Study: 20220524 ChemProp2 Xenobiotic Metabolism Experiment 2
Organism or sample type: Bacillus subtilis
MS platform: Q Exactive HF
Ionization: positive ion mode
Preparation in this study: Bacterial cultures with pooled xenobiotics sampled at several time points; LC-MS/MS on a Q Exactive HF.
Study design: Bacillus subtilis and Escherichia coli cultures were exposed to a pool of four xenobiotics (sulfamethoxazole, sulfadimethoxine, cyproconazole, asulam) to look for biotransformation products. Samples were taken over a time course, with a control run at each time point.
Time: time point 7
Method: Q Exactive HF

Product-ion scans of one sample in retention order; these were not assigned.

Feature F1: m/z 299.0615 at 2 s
73.0473[0.12]
91.0577[0.27]
180.2275[0.06]
225.0394[0.07]
227.0413[0.11]
267.0227[0.10]
268.9976[0.42]
285.0276[1.00]
299.0606[0.36]

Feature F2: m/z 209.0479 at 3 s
121.0115[0.10]
125.0821[1.00]
132.1383[0.10]
207.0325[0.15]
209.0472[0.60]

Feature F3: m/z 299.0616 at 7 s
73.0475[0.15]
91.0575[0.26]
192.9211[0.08]
221.7686[0.17]
221.7938[0.12]
267.0194[0.09]
268.9971[0.35]
283.0493[0.10]
285.0277[1.00]
299.0621[0.51]

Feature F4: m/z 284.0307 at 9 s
69.9624[0.08]
73.0473[0.17]
74.0468[0.08]
91.0577[0.32]
93.0546[0.12]
101.0692[0.10]
224.7955[0.22]
268.9765[0.14]
269.9715[1.00]
270.0004[0.47]

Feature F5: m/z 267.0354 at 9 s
73.0474[0.50]
91.0579[1.00]
93.9122[0.04]
94.9192[0.05]
209.0279[0.04]
222.9688[0.09]
222.9902[0.08]
227.0218[0.11]
229.0013[0.24]
240.9467[0.05]
252.9557[0.05]
252.9835[0.20]
265.0192[0.12]
267.0319[0.10]

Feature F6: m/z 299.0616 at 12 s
73.0473[0.12]
91.0578[0.22]
224.7907[0.14]
227.0410[0.13]
268.9969[0.30]
285.0279[1.00]
299.0618[0.61]

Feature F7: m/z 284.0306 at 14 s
73.0471[0.22]
91.0574[0.28]
92.0571[0.15]
93.0546[0.10]
224.7945[0.14]
228.0350[0.08]
267.9976[0.10]
269.0007[0.11]
269.9775[1.00]
270.0005[0.36]

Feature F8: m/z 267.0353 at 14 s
73.0474[0.61]
75.0274[0.05]
91.0578[1.00]
119.8323[0.05]
164.9848[0.05]
225.0426[0.06]
227.0218[0.10]
229.0015[0.36]
234.0083[0.05]
247.0117[0.08]
252.9834[0.17]
265.0198[0.15]

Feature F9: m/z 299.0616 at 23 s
73.0474[0.16]
91.0577[0.27]
137.1208[0.07]
193.1638[0.06]
207.8616[0.06]
221.7888[0.07]
224.7841[0.09]
224.8072[0.09]
268.9960[0.32]
283.0529[0.08]
285.0282[1.00]
293.3546[0.06]
299.0613[0.55]

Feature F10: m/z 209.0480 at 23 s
125.0824[1.00]
192.9805[0.21]
209.0470[0.72]

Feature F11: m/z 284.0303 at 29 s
70.9177[0.10]
73.0473[0.19]
84.9960[0.09]
91.0577[0.37]
93.0542[0.15]
139.9061[0.10]
224.8091[0.15]
267.9955[0.16]
268.9977[0.12]
269.9769[1.00]
269.9998[0.59]

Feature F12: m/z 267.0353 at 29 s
73.0474[0.51]
91.0578[1.00]
211.0269[0.06]
224.7989[0.10]
227.0224[0.08]
229.0015[0.28]
252.9837[0.18]
265.0195[0.17]
267.0356[0.17]

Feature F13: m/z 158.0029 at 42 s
72.0814[0.05]
78.9976[0.08]
97.0080[0.34]
106.9922[0.22]
113.0597[0.04]
125.0026[1.00]

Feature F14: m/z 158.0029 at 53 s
72.0813[0.05]
78.9976[0.10]
97.0080[0.36]
106.9923[0.23]
113.0599[0.05]
125.0026[1.00]

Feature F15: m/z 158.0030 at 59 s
72.0814[0.05]
78.9975[0.09]
97.0080[0.37]
106.9922[0.23]
113.0598[0.05]
125.0026[1.00]

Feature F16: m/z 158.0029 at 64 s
72.0814[0.04]
78.9975[0.09]
97.0080[0.36]
106.9922[0.20]
113.0600[0.04]
125.0026[1.00]
130.0651[0.04]

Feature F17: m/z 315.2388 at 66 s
74.0970[1.00]
115.0407[0.06]
160.8943[0.05]
218.9413[0.26]
218.9681[0.10]
237.0232[0.05]
247.2199[0.06]
262.2276[0.06]
289.8790[0.07]
303.3419[0.08]

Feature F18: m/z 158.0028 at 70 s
72.0814[0.05]
78.9975[0.10]
97.0080[0.36]
106.9922[0.22]
113.0601[0.05]
125.0026[1.00]

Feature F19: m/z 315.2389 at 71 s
57.0705[0.11]
73.0142[0.06]
74.0970[1.00]
303.0454[0.05]

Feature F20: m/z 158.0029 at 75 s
72.0814[0.05]
78.9976[0.10]
97.0080[0.37]
106.9923[0.22]
113.0600[0.06]
125.0027[1.00]

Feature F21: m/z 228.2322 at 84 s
52.0115[0.03]
217.9924[0.13]
218.0188[0.14]
228.2323[1.00]

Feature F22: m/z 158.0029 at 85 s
72.0815[0.05]
78.9976[0.08]
97.0080[0.37]
106.9922[0.22]
125.0027[1.00]

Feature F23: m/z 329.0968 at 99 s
98.9842[0.05]
203.7979[0.04]
220.0359[0.17]
240.0588[0.10]
258.0699[0.05]
301.1032[0.18]
319.1138[1.00]
329.0981[0.59]

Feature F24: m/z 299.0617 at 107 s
111.8631[0.05]
145.0618[0.06]
221.1858[0.17]
267.0015[0.06]
281.0508[0.07]
283.0302[0.24]
299.0614[1.00]

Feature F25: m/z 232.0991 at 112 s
125.0707[0.04]
126.0746[0.04]
174.1277[0.09]
181.0970[0.11]
182.1006[1.00]
184.1053[0.15]
224.8208[0.05]

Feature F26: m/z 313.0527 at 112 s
52.9091[0.06]
54.9584[0.06]
84.9602[0.15]
224.8089[0.06]
237.0554[0.15]
255.0649[0.59]
273.0740[0.13]
285.0577[0.75]
303.0681[1.00]

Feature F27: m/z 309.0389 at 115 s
80.9484[0.12]
163.0869[0.13]
168.0133[0.06]
198.0068[0.10]
218.0642[0.28]
233.0403[0.07]
235.0198[0.11]
243.0242[0.05]
244.1911[0.04]
261.0368[0.10]
279.0455[0.31]
303.3228[0.06]
309.0381[1.00]

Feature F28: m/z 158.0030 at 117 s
72.0814[0.05]
78.9976[0.08]
97.0080[0.35]
106.9923[0.25]
113.0604[0.05]
125.0027[1.00]

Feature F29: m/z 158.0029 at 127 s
72.0814[0.04]
78.9976[0.09]
97.0080[0.33]
106.9923[0.23]
113.0600[0.06]
125.0026[1.00]

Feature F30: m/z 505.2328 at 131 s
84.9602[0.69]
102.9707[0.09]
267.1019[0.06]
285.1115[0.39]
295.0976[0.07]
303.1224[0.29]
313.1066[1.00]
331.1176[0.42]
336.1246[0.05]

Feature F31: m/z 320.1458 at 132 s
184.0457[0.04]
193.1337[0.27]
218.2166[0.28]
251.1246[0.13]
254.1235[0.04]
269.1328[0.18]
279.0899[0.05]
279.1221[0.13]
287.1447[0.50]
297.1297[1.00]
303.3255[0.06]
315.1400[0.60]

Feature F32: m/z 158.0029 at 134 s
72.0815[0.05]
78.9976[0.09]
97.0080[0.36]
106.9923[0.21]
125.0026[1.00]

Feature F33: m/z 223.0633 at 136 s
91.0576[0.72]
94.9931[0.40]
112.0010[0.55]
186.1773[0.46]
200.0265[0.71]
223.0639[1.00]

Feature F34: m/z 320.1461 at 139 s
193.1340[0.26]
220.9002[0.07]
251.1236[0.12]
269.1350[0.22]
279.1230[0.05]
287.1447[0.40]
297.1292[1.00]
315.1390[0.43]

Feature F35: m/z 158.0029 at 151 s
72.0815[0.05]
78.9976[0.08]
97.0080[0.37]
106.9923[0.25]
125.0026[1.00]
130.0652[0.24]

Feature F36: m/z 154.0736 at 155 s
70.0657[1.00]
112.0271[0.10]
126.0788[0.06]
130.0681[0.04]
137.0709[0.04]
152.0637[0.04]
154.0736[1.00]

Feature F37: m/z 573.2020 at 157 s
218.0769[0.12]
283.0751[0.08]
301.0858[1.00]
319.0963[0.56]
329.0809[0.29]
347.0919[0.09]

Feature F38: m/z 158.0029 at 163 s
72.0814[0.04]
78.9976[0.09]
97.0080[0.38]
106.9923[0.22]
113.0600[0.05]
125.0027[1.00]
148.0187[0.04]

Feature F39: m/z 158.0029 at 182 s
72.0815[0.05]
78.9976[0.09]
97.0080[0.36]
106.9922[0.22]
125.0027[1.00]

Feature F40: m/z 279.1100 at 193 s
67.0840[0.06]
79.0784[0.06]
121.0844[0.07]
149.0237[0.15]
219.0569[0.17]
224.8212[0.08]
279.1141[1.00]

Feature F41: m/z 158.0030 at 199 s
72.0814[0.04]
78.9976[0.09]
97.0080[0.40]
106.9923[0.24]
125.0027[1.00]

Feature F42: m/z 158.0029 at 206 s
72.0811[0.04]
78.9975[0.09]
97.0080[0.35]
106.9923[0.21]
125.0027[1.00]
148.0187[0.04]

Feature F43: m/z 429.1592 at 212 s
65.1442[0.04]
74.4629[0.04]
105.0702[0.68]
148.1120[1.00]
222.3479[0.12]
222.3709[0.04]
258.8500[0.05]

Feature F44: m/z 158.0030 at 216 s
72.0815[0.04]
78.9976[0.09]
97.0080[0.38]
106.9923[0.22]
113.0602[0.04]
125.0027[1.00]

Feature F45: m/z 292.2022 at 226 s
70.0406[0.80]
70.0659[0.05]
84.0815[0.06]
124.1124[0.28]
125.0150[0.16]
153.1017[0.15]
193.1332[0.05]
195.1495[0.19]
249.1464[0.06]
292.2018[1.00]

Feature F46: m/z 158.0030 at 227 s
78.9976[0.09]
97.0080[0.35]
106.9923[0.23]
113.0600[0.05]
125.0027[1.00]

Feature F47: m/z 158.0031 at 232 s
72.0816[0.05]
78.9976[0.10]
97.0080[0.37]
106.9923[0.22]
113.0600[0.04]
125.0027[1.00]

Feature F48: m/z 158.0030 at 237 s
72.0813[0.04]
78.9975[0.08]
97.0080[0.35]
106.9922[0.22]
113.0598[0.05]
125.0027[1.00]
148.0188[0.05]

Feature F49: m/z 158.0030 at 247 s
72.0814[0.05]
78.9976[0.08]
97.0080[0.37]
106.9922[0.21]
113.0600[0.05]
125.0026[1.00]
148.0185[0.04]

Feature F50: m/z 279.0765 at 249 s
80.9483[0.05]
149.0229[0.05]
205.0761[0.47]
219.0556[0.07]
220.0378[0.10]
233.0709[0.59]
251.0815[1.00]
279.0735[0.69]

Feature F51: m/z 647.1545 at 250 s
122.8591[0.05]
149.9720[0.17]
151.9710[0.16]
224.8300[0.09]
289.8117[0.06]
372.0533[0.32]
374.0503[0.65]
423.0738[0.10]
425.0727[0.20]
516.9938[0.06]
647.1537[1.00]

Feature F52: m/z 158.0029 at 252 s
72.0814[0.05]
78.9975[0.10]
97.0080[0.38]
106.9923[0.24]
113.0599[0.06]
125.0027[1.00]

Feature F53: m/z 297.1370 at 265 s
55.0549[0.04]
70.0406[1.00]
71.0375[0.07]
71.0438[0.11]
127.0124[0.73]
128.0157[0.48]
143.0066[0.04]
224.8301[0.06]
297.1357[0.15]

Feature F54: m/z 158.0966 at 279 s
72.0815[0.06]
78.9975[0.09]
97.0080[0.36]
102.0917[0.04]
106.9923[0.22]
113.0599[0.05]
125.0027[1.00]
158.0964[0.88]

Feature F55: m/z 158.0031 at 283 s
72.0814[0.07]
78.9975[0.09]
97.0080[0.36]
102.0917[0.04]
106.9922[0.23]
113.0597[0.06]
125.0027[1.00]

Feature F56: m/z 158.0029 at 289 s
72.0814[0.08]
78.9975[0.10]
97.0080[0.39]
102.0915[0.04]
106.9922[0.23]
113.0599[0.08]
125.0026[1.00]
148.0182[0.05]

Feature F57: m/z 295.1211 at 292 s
70.0406[1.00]
71.0377[0.08]
71.0439[0.15]
127.0124[0.15]
128.0157[0.11]
295.1211[0.11]

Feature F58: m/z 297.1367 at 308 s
70.0406[1.00]
71.0377[0.08]
71.0439[0.16]
127.0124[0.11]
128.0158[0.08]
297.1367[0.06]

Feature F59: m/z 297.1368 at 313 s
70.0406[1.00]
71.0376[0.07]
71.0439[0.15]
127.0124[0.11]
128.0158[0.07]
297.1371[0.06]

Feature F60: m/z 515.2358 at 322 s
124.9375[0.08]
198.9743[1.00]
216.9848[0.09]
217.9080[0.05]
423.1889[0.10]
515.2354[0.21]

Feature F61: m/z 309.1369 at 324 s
70.0406[1.00]
71.0374[0.07]
71.0441[0.12]
123.0241[0.46]
127.0124[0.14]
128.0162[0.13]
218.7893[0.17]
309.1355[0.24]

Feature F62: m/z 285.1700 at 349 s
153.0032[0.09]
155.0191[0.20]
171.0139[1.00]
221.1036[0.06]
237.0970[0.18]

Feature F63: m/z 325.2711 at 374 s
177.0776[0.04]
218.0069[0.20]
218.0333[0.10]
281.7131[0.04]
303.3407[0.04]
325.2712[1.00]
